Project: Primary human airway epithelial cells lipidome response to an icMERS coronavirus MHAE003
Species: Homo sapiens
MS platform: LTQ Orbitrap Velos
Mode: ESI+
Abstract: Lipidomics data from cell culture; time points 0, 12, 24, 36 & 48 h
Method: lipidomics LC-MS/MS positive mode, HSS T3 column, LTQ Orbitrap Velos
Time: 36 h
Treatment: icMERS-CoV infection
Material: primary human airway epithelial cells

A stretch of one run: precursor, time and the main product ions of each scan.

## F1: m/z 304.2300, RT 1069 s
mz	191.1433	246.1850	286.2162	304.2264
Abundance	1.9	1.9	79.8	100.0

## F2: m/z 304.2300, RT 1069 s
mz	190.9826	286.3301	287.1420
Abundance	3.3	100.0	6.3

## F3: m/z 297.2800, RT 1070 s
mz	97.1255	119.1524	123.1087	149.1833	163.1917	177.1840	177.8865	179.2238	185.0976	255.2945
Abundance	20.8	60.5	54.7	18.9	12.4	41.3	9.7	100.0	10.9	11.7

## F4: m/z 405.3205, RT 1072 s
mz	279.2722	303.3136	304.3418	331.3492	345.4131	349.4083	369.4488	386.3914	387.4432	390.4515
Abundance	10.9	21.6	12.2	41.3	7.9	15.5	10.4	10.3	100.0	41.9

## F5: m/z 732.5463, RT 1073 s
mz	97.1012	111.1168	117.0910	131.0703	133.0859	175.0963	177.1118	184.0731	221.1382	257.2470
Abundance	4.8	3.5	15.8	6.1	100.0	3.1	27.5	88.5	3.2	3.5

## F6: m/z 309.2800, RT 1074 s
mz	109.1245	151.1887	197.1912	235.2726	253.2963	263.2873	273.3372	277.2474	291.3462	292.2853
Abundance	6.4	7.6	34.1	5.6	9.0	7.9	23.4	5.7	100.0	13.1

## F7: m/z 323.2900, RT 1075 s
mz	149.0605	163.1771	179.2171	181.1566	201.1786	209.2661	239.1892	267.3051	287.3485	294.3690
Abundance	15.3	18.9	13.2	17.8	28.8	50.5	17.1	43.3	100.0	11.5

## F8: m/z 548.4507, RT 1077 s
mz	184.0734	281.1955	282.2012	393.3212	394.3273	395.3325	419.3349	436.3269	437.3317	548.4517
Abundance	0.9	4.6	1.8	7.6	8.7	2.0	0.7	14.6	8.8	100.0

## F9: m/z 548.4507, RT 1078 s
mz	281.3009	282.3484	393.4789	394.4863	395.4838	436.4945	437.4592	462.5555	531.5953	540.7150
Abundance	11.1	4.2	20.7	19.1	3.3	100.0	38.1	4.5	3.4	7.2

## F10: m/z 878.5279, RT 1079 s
mz	229.2781	271.0877	385.1203	498.8349	499.5093	801.7611	842.2769	843.6229	860.7772	861.8611
Abundance	9.8	70.8	23.1	8.1	9.5	10.1	10.3	100.0	11.5	20.6

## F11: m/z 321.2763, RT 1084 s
mz	123.1172	139.1723	149.1845	151.1639	219.2733	243.2888	245.1731	302.7299	303.3745	304.1389
Abundance	6.8	5.4	9.3	6.8	5.6	4.8	5.7	5.2	100.0	10.0

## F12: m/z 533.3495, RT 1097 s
mz	140.1436	176.9919	184.1319	195.0024	195.0352	339.2891	376.2591	379.2820	441.2369	488.3795
Abundance	8.5	44.7	9.4	100.0	22.7	56.2	12.5	10.7	20.8	10.0

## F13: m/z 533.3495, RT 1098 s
mz	195.1516	441.4247	459.3258	473.4722	475.5592	477.3753	486.9022	497.6040	515.5321	516.5522
Abundance	33.5	21.3	7.5	13.8	20.5	14.6	7.0	11.1	100.0	23.4

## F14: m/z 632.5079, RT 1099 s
mz	433.4781	434.4745	477.5534	478.5802	519.6019	520.5715	545.6122	546.6183	559.6440	560.6667
Abundance	8.3	6.7	23.6	28.1	32.9	100.0	23.2	29.4	6.0	4.9

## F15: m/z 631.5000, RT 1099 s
mz	140.1433	365.2532	433.3154	459.3674	477.3778	519.3754	545.4401	559.4568	616.4781	631.5000
Abundance	7.1	2.6	9.9	1.9	15.5	16.6	17.4	2.0	2.4	100.0

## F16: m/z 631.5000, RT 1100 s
mz	433.4860	477.5807	493.6606	518.6776	519.5807	545.6206	558.6494	559.6643	613.6699	616.7390
Abundance	20.7	19.7	4.5	16.6	100.0	82.5	5.7	3.5	4.4	6.0

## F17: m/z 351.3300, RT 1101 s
mz	149.1536	155.1801	229.2624	235.2917	251.1656	259.3228	293.2779	295.3089	332.6986	334.2906
Abundance	59.9	18.2	39.0	16.6	24.4	19.4	36.9	79.3	34.3	100.0

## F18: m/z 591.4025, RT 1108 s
mz	368.4210	377.4564	453.5465	479.5670	480.5622	488.6726	533.6402	534.5207	574.6478	575.5938
Abundance	5.8	5.6	29.8	10.8	100.0	8.9	12.2	82.4	22.2	10.4

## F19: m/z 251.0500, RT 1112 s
mz	95.1249	123.1629	124.1492	149.1558	152.1906	166.9649	167.9648	175.1719	181.2209	191.2374
Abundance	20.4	48.3	27.1	44.0	22.2	46.6	20.1	69.2	24.6	100.0

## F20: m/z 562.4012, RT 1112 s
mz	123.1169	138.1274	140.1068	140.1430	202.1071	216.1234	296.2190	378.2972	408.3434	450.3424
Abundance	4.2	2.8	2.8	6.8	3.2	3.0	44.0	6.6	5.1	100.0

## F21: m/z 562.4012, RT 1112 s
mz	449.4875	450.4611	451.1987	476.5191	499.5670	505.6589	517.5333	543.6065	544.5691	545.5775
Abundance	3.8	100.0	4.7	4.2	5.3	3.8	6.1	7.9	33.6	16.7

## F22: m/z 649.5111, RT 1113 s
mz	433.4709	515.5952	519.4860	536.6254	537.5765	545.6084	546.6191	601.6763	631.7123	632.6564
Abundance	13.6	18.7	18.1	17.2	100.0	21.2	15.2	11.4	86.9	37.1

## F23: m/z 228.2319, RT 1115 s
mz	134.1428	140.1708	165.1847	166.2001	166.9081	168.1165	169.0923	169.9884	184.2006	212.1016
Abundance	30.5	23.0	49.8	100.0	31.7	38.7	67.5	47.5	21.5	21.4

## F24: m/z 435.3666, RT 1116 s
mz	138.1276	140.1068	169.1194	251.1975	281.2445	323.1053	323.2425	363.3232	379.1666	435.3681
Abundance	1.7	3.1	8.2	1.7	18.2	3.4	58.1	3.0	2.8	100.0

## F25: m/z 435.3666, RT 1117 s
mz	281.3211	323.3156	324.0013	379.2942	417.3876
Abundance	5.8	100.0	5.7	16.3	11.8

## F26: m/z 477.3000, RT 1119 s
mz	364.3438	365.3116	419.4961	420.4053	421.3980	458.5330	459.5004
Abundance	6.6	9.6	7.0	40.6	100.0	3.0	11.6

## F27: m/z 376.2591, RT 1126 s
mz	292.3215	303.2775	316.3800	318.3015	340.2543	342.3637	358.4413	359.3715
Abundance	21.8	6.0	4.3	13.8	8.4	4.7	100.0	23.1

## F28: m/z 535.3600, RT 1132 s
mz	422.4733	475.4256	476.4914	477.5572	479.4224	490.6979	517.5580	518.5475	526.5659	527.1660
Abundance	7.9	100.0	9.4	10.7	9.4	5.9	33.3	6.3	25.4	8.4

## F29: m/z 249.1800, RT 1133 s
mz	123.1234	124.0058	132.1511	135.1624	137.1185	137.8850	149.1915	166.0152	191.2318	232.2476
Abundance	100.0	8.0	75.8	44.4	51.6	7.2	35.5	12.0	87.5	54.6

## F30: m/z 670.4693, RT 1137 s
mz	195.1678	196.2194	558.6152	607.7035	610.4607	611.6248	612.7222	625.6689	652.7937	653.5394
Abundance	34.3	47.1	8.6	12.2	13.1	8.7	8.9	10.5	44.4	100.0

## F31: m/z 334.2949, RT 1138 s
mz	83.0982	85.1177	99.1356	113.0865	131.0661	149.1208	194.2043	296.3561	316.3610	317.3166
Abundance	8.6	7.8	4.9	34.1	100.0	4.6	3.8	5.6	28.3	8.3

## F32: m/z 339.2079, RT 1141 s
mz	149.0954	217.1950	265.3345	269.2250	281.3455	283.2291	293.2596	297.2742	303.3689	321.3632
Abundance	6.3	5.3	5.9	13.0	6.8	16.0	6.4	6.3	10.9	100.0

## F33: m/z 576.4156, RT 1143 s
mz	391.4577	436.5113	463.5388	464.4670	477.5484	518.5571	548.6331	557.7164	558.5820	559.5522
Abundance	15.1	20.1	33.5	100.0	15.5	14.6	45.9	13.7	53.4	49.1

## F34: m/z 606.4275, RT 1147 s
mz	265.3111	465.4962	466.6586	492.7412	493.5204	494.5065	549.7428	588.5721	589.6249	597.6994
Abundance	23.4	29.4	32.1	41.3	96.9	86.3	28.4	91.0	100.0	25.1

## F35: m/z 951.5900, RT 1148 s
mz	251.0475	307.1088	308.1124	363.1717	364.1750	365.1777	419.2337	420.2374	421.2393	476.3023
Abundance	5.0	24.0	15.9	91.5	100.0	35.2	20.9	29.5	15.0	4.8

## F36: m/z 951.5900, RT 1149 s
mz	307.2436	363.3129	364.3073	365.3040	419.3973	420.3850	421.3944	475.4718	476.4789	477.4660
Abundance	11.8	52.4	46.9	18.8	40.4	53.4	22.3	63.5	100.0	58.8

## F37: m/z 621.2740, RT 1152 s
mz	369.1824	377.0546	433.1171	509.1477	565.2103	621.2724
Abundance	2.8	8.4	13.7	18.1	100.0	87.3

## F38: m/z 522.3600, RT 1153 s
mz	104.1065	255.1915	363.1744	364.1738	365.1772	367.3188	368.3197	409.3154	410.3190	421.2386
Abundance	9.2	6.7	7.0	25.3	37.3	7.5	7.1	66.2	100.0	22.8

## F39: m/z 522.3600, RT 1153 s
mz	409.4579	410.4436	420.4073	421.3810	475.7815	476.5124	477.4636	503.5901	504.5983	505.4223
Abundance	45.4	28.8	6.7	9.8	3.2	25.6	100.0	2.5	7.9	2.5

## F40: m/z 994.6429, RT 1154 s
mz	270.9712	272.3204	519.4286	520.4294	727.5566	854.7897	959.0447	959.9159	976.9109	977.7412
Abundance	6.1	4.9	89.6	100.0	4.3	4.1	7.3	8.6	6.5	4.1

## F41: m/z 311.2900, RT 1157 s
mz	95.1112	109.1130	111.1181	123.1151	125.1326	137.1316	151.1822	179.1902	193.2320	233.2619
Abundance	16.4	38.5	9.9	22.8	14.2	21.2	100.0	19.5	9.4	20.9

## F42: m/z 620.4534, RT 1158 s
mz	508.5421	535.3617	560.6533	562.5722	564.5405	565.4134	574.6813	575.6356	602.6168	603.5672
Abundance	24.0	8.4	5.5	5.9	5.2	100.0	5.3	9.4	30.0	13.4

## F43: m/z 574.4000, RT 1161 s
mz	100.1121	140.1434	184.0731	277.2160	435.3795	462.3804
Abundance	100.0	2.4	10.2	5.3	2.1	2.7

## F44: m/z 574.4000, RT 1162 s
mz	435.5203	461.5049	462.5072	475.3706	513.5474	514.4966	517.3905	518.4418	556.5491	557.5521
Abundance	16.0	7.4	30.7	100.0	7.3	9.7	13.5	7.6	14.8	65.8

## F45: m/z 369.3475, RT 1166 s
mz	149.0676	183.2090	197.2514	247.2926	287.2856	291.3656	313.2922	322.6717	350.6718	352.3956
Abundance	12.5	24.1	30.6	24.7	11.8	11.5	87.8	16.2	18.3	100.0

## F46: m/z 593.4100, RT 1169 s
mz	106.9173	138.1280	167.0855	179.1047	283.2583	428.9435	458.5298	481.3224	537.1743	571.1409
Abundance	26.3	32.7	24.0	24.7	35.9	31.9	25.5	32.6	100.0	29.1

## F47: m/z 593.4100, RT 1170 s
mz	480.5782	481.5338	533.6015	534.5236	535.5383	537.4066	557.7269	575.6246	576.5970	582.4642
Abundance	13.5	11.7	10.7	19.7	100.0	10.8	5.1	36.5	14.4	5.2

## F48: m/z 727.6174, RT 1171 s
mz	255.3055	256.3155	476.5150	573.7745	588.6476	589.6340	614.6586	615.6942	709.5951	710.6823
Abundance	13.9	6.8	18.1	4.6	100.0	2.7	2.4	57.3	16.3	47.3

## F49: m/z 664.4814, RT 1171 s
mz	184.0730	440.2083	495.2643	496.2683	551.3201	552.3260	580.3679	608.3939	646.4193	664.4909
Abundance	23.6	11.9	42.2	100.0	18.9	78.0	20.5	33.1	10.3	47.6

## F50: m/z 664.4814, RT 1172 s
mz	550.5938	551.5391	552.5498	604.4893	605.8557	606.6228	607.7384	608.6109	646.6069	647.6345
Abundance	2.9	14.1	32.1	3.6	6.1	20.4	17.8	100.0	22.4	6.6

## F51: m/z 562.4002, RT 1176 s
mz	292.3103	417.3716	418.4031	504.5287	506.7888	517.5840	532.5512	543.6572	544.5966	545.5199
Abundance	16.0	12.2	24.1	16.8	20.5	15.8	12.8	24.1	100.0	49.6

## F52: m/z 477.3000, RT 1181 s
mz	364.4062	365.3699	420.4677	421.4342	422.2870	433.4607	434.5247
Abundance	7.6	10.4	43.4	100.0	2.9	9.3	2.7

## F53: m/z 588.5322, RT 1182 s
mz	140.1532	337.3813	364.3949	449.5353	463.5603	475.5459	476.5591	481.4101	570.5585	580.1543
Abundance	4.0	3.2	4.1	76.0	2.7	3.4	100.0	13.0	5.7	2.8

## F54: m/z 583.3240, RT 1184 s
mz	519.6317	523.5817	525.5366	527.4535	537.6968	538.6054	553.6566	564.7440	565.5377	566.5170
Abundance	2.2	3.5	3.7	5.4	2.2	5.2	2.7	9.9	100.0	3.6

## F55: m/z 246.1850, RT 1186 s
mz	136.1553	161.1342	172.2168	183.2248	186.9217	189.2206	201.1965	204.2077	228.2893	229.2202
Abundance	14.8	31.9	20.2	34.4	17.8	100.0	33.4	58.8	90.4	86.9

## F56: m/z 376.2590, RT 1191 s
mz	163.2093	290.3568	302.3216	315.1444	316.3605	320.3051	334.3684	357.4249	358.4004
Abundance	3.9	4.2	16.1	4.5	9.6	11.6	9.8	14.4	100.0

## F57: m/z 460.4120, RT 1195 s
mz	140.1871	169.1530	383.3949	397.4654	403.4776	404.4165	432.4747	441.4817	442.5309	443.4869
Abundance	33.2	6.9	6.7	20.9	11.8	51.2	5.3	9.8	100.0	43.4

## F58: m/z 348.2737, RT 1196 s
mz	136.1187	149.8916	172.1593	219.2495	285.2917	292.2424	302.3468	312.7553	316.3945	331.3965
Abundance	33.3	33.0	26.1	35.5	27.5	48.3	42.2	56.8	29.4	100.0

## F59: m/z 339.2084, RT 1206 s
mz	217.2521	227.2521	255.2932	263.3256	265.2895	283.2629	293.3624	296.6820	321.4004	322.3307
Abundance	3.2	2.3	2.6	5.1	3.9	15.6	9.7	2.2	100.0	11.9

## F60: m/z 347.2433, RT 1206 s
mz	207.2253	225.2742	235.1604	289.3097	291.2121	291.8557	311.3657	319.3212	329.3666	330.3885
Abundance	4.9	5.4	21.5	4.3	100.0	7.7	4.6	9.0	55.9	5.3

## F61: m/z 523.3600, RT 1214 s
mz	184.1511	185.1211	477.5377	478.4747	504.5800	505.5664	506.4339
Abundance	74.7	22.4	3.1	8.8	14.2	100.0	4.7

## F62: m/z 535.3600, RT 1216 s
mz	149.0583	184.0729	370.1794	380.3218	422.2889	423.2887	434.2120	437.0855	479.1414	493.1470
Abundance	13.1	37.6	11.1	13.3	52.9	28.5	15.7	81.6	14.0	100.0

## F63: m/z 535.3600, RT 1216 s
mz	422.4729	423.4841	475.4545	476.4669	479.3283	489.5254	490.5751	493.4734	516.6055	517.6285
Abundance	18.3	7.8	100.0	6.8	7.1	5.8	8.4	8.7	7.6	22.6

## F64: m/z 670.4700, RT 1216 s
mz	116.9680	140.1422	195.0355	255.2319	367.2007	468.2835	485.3150	569.3694	586.3948	652.4371
Abundance	31.2	18.8	99.4	27.2	100.0	40.1	21.0	64.6	95.5	50.8

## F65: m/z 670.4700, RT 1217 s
mz	195.1354	196.2075	367.3370	569.6315	614.4365	625.6376	635.5499	651.7524	652.6605	653.6158
Abundance	95.6	100.0	27.6	12.6	12.4	21.7	21.1	14.2	63.8	37.6

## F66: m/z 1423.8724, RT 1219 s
mz	538.6873	930.1184	949.8197	1052.2295	1156.7177	1248.1499	1392.1691	1405.3352	1410.7324	1420.5066
Abundance	23.9	22.9	100.0	18.4	19.8	28.3	22.9	20.6	57.2	27.7

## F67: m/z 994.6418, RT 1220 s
mz	519.4630	520.5099	521.3873	611.4476	728.9802	789.7192	924.2365	934.7745	938.8267	977.3151
Abundance	100.0	83.8	5.2	3.9	4.4	4.7	12.2	11.9	4.1	5.1

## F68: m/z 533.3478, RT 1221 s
mz	392.4423	393.2156	415.0958	420.4814	421.4881	433.4350	437.3763	475.5515	514.5957	515.5383
Abundance	100.0	10.2	7.5	6.1	22.0	12.6	7.1	12.4	6.8	25.6

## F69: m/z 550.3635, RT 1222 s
mz	437.5029	438.4768	475.4457	476.4557	477.4848	494.3815	505.5071	531.8281	532.6106	533.5743
Abundance	61.3	24.6	69.0	28.0	25.5	20.0	59.2	18.2	100.0	63.8

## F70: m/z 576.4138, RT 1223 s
mz	393.4377	463.4946	464.5163	475.4535	477.4727	517.5233	521.3383	557.6072	558.6198	559.4780
Abundance	66.3	56.6	100.0	35.0	96.6	33.6	30.5	23.3	91.6	50.7

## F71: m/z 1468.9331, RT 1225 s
mz	740.8068	833.5168	994.0620	995.0153	1016.5215	1168.8962	1376.7496	1412.4142	1413.0903	1429.0917
Abundance	8.0	8.8	22.7	100.0	14.9	8.2	12.1	30.9	9.0	18.1

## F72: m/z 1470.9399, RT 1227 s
mz	890.1265	960.6558	988.9830	993.8779	994.9866	995.7572	996.8585	1397.3389	1416.4391	1419.7335
Abundance	14.6	18.4	16.7	31.6	60.6	60.4	100.0	16.7	31.2	16.8

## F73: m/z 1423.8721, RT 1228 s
mz	785.4213	950.0989	951.0088	951.7848	1142.3060	1349.4817	1355.3516	1360.1761	1365.2235	1367.7610
Abundance	32.5	70.3	88.6	49.9	50.2	50.6	51.2	33.1	100.0	56.6

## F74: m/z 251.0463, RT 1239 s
mz	111.1436	113.1402	135.1611	137.1337	154.1908	155.1108	167.1915	194.1937	195.2110	215.2714
Abundance	21.2	19.6	14.4	29.6	100.0	21.8	54.3	21.4	31.4	16.5

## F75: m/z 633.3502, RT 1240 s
mz	100.0757	123.1168	136.0523	216.1228	218.1304	383.2537	419.2306	570.3505	597.3736	633.3508
Abundance	5.9	25.1	22.0	100.0	5.6	13.8	64.5	8.4	7.5	69.8

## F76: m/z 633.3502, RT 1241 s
mz	216.1771	383.3595	419.3422	501.4170	520.5582	521.5352	567.5402	570.5331	597.5585	615.6413
Abundance	18.2	6.5	43.0	2.7	4.0	4.8	6.1	3.0	100.0	3.9

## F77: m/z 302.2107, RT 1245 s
mz	140.1832	204.1539	217.2316	219.1690	245.3074	258.3053	266.0992	275.3408	284.3397	285.2994
Abundance	7.6	5.2	13.7	4.5	11.9	9.1	5.8	5.5	100.0	13.4

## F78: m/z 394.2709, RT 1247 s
mz	338.4200	348.4330	375.4533	376.4432	377.3744	378.2822
Abundance	2.3	3.7	10.3	44.2	100.0	3.9

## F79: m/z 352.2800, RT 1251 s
mz	163.1440	163.8848	208.2385	296.3358	317.3961
Abundance	100.0	13.7	14.3	2.5	2.4

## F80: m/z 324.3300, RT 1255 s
mz	154.1654	156.1732	179.2004	184.2206	198.2311	254.3033	279.2998	295.2573	296.3433	307.3772
Abundance	12.9	12.7	14.8	26.3	21.4	40.6	47.9	12.7	100.0	80.8

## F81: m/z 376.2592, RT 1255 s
mz	109.1203	163.1360	247.2583	261.3208	274.3262	285.3307	293.3570	320.3995	335.4023	359.4423
Abundance	20.2	37.9	76.2	25.4	24.7	21.1	80.6	40.8	16.7	100.0

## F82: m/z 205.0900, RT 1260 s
mz	81.0635	123.0820	135.1426	136.0165	149.1597	163.0526	163.7931	169.1526	187.1919	188.1292
Abundance	2.4	8.6	78.8	9.5	100.0	28.7	5.0	7.6	64.5	22.6

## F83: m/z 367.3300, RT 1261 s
mz	149.0760	203.1801	217.2108	243.2523	245.1978	255.2873	257.2888	285.3470	311.2545	349.3863
Abundance	12.2	11.6	9.6	10.4	78.0	13.0	10.8	14.8	32.2	100.0

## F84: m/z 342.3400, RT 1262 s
mz	299.3135	324.3258	342.3362
Abundance	6.3	100.0	43.2

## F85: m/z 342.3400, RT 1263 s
mz	272.2054	286.2810	325.2105
Abundance	7.2	5.0	100.0

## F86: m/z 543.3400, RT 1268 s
mz	131.9519	133.0856	140.1436	215.1271	216.1301	222.7543	259.8772	276.3067	283.2627	284.2658
Abundance	3.5	3.4	3.9	90.8	11.1	3.9	3.2	3.5	100.0	25.7

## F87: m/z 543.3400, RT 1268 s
mz	215.1272	283.3311	469.5295	485.5707	487.5760	498.5418	499.7627	524.6851	525.6365	526.4413
Abundance	61.9	100.0	14.5	23.9	24.1	19.5	17.9	25.6	63.3	23.8

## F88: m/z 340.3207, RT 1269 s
mz	183.2309	197.2027	228.2710	265.8249	280.3427	281.3380	284.3449	299.3304	322.3705	323.3209
Abundance	2.7	3.0	2.8	3.1	3.9	18.5	16.8	4.4	100.0	16.1

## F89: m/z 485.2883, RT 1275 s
mz	133.0549	169.0997	333.2046	335.3208	351.2468	421.4543	422.4995	429.3449	466.4197	467.4402
Abundance	100.0	20.8	24.9	11.1	67.2	13.1	12.9	13.7	12.1	48.5

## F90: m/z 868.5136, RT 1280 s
mz	216.1484	298.2477	371.2859	453.4133	499.4384	571.4991	581.5243	654.5972	736.6805	821.8417
Abundance	32.2	20.6	100.0	21.8	35.4	14.6	36.1	63.0	17.8	31.0

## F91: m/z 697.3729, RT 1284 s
mz	103.0388	255.2316	256.2357	269.2469	313.1191	369.1825	583.2552	611.3252	639.3193	697.3730
Abundance	24.2	56.2	13.9	6.6	5.4	42.5	13.6	56.9	100.0	23.3

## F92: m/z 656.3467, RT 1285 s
mz	463.4589	541.4839	544.5604	570.6345	581.5920	598.6795	600.4883	610.5344	611.6747	639.3929
Abundance	8.0	4.5	11.5	8.1	6.5	3.6	5.3	5.2	24.8	100.0

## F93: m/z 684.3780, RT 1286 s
mz	235.1244	369.1823	377.0908	433.1532	527.1951	555.2631	583.2571	611.3253	621.3102	639.3201
Abundance	4.9	57.8	5.6	16.4	5.4	5.0	23.8	76.0	5.4	100.0

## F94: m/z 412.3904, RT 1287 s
mz	163.0669	269.1783	289.3333	290.3517	310.3790	348.4130	370.4532	376.4585	395.4256	396.3611
Abundance	6.6	12.7	6.5	10.6	5.8	9.8	3.7	8.7	100.0	4.4

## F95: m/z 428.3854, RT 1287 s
mz	249.1173	309.3381	319.1307	341.3889	343.3652	347.3986	370.4180	382.6544	410.4809	411.4905
Abundance	5.0	6.0	26.9	12.4	6.0	13.6	7.2	36.3	100.0	61.8

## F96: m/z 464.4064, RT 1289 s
mz	197.1931	309.3648	351.4179	352.4066	353.3112	401.2512	419.4972	428.5102	446.5145	447.3739
Abundance	4.8	34.9	2.8	100.0	2.0	2.4	2.6	2.1	18.2	6.6

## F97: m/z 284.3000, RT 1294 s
mz	111.1019	127.1677	152.1593	157.1526	182.2072	227.1281	228.2220
Abundance	100.0	56.0	41.0	56.8	59.2	39.1	82.2

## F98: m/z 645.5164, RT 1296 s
mz	396.3856	433.4764	444.5422	446.5341	489.5510	508.5586	533.5665	589.6573	601.7196	627.6459
Abundance	7.6	11.0	8.0	12.7	19.2	11.6	88.8	7.4	100.0	12.0

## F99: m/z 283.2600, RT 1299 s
mz	123.1135	137.1750	149.1932	153.1990	157.1544	163.1990	165.1935	181.2282	227.2096	265.3334
Abundance	15.1	16.8	5.6	3.5	5.3	7.4	4.1	6.2	3.6	100.0

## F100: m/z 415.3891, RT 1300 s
mz	109.1011	123.1166	149.0597	167.1041	271.1322	283.2628	303.1137	344.9765	359.1765	397.2755
Abundance	7.0	4.6	9.0	39.7	7.6	5.5	6.3	6.1	100.0	5.3
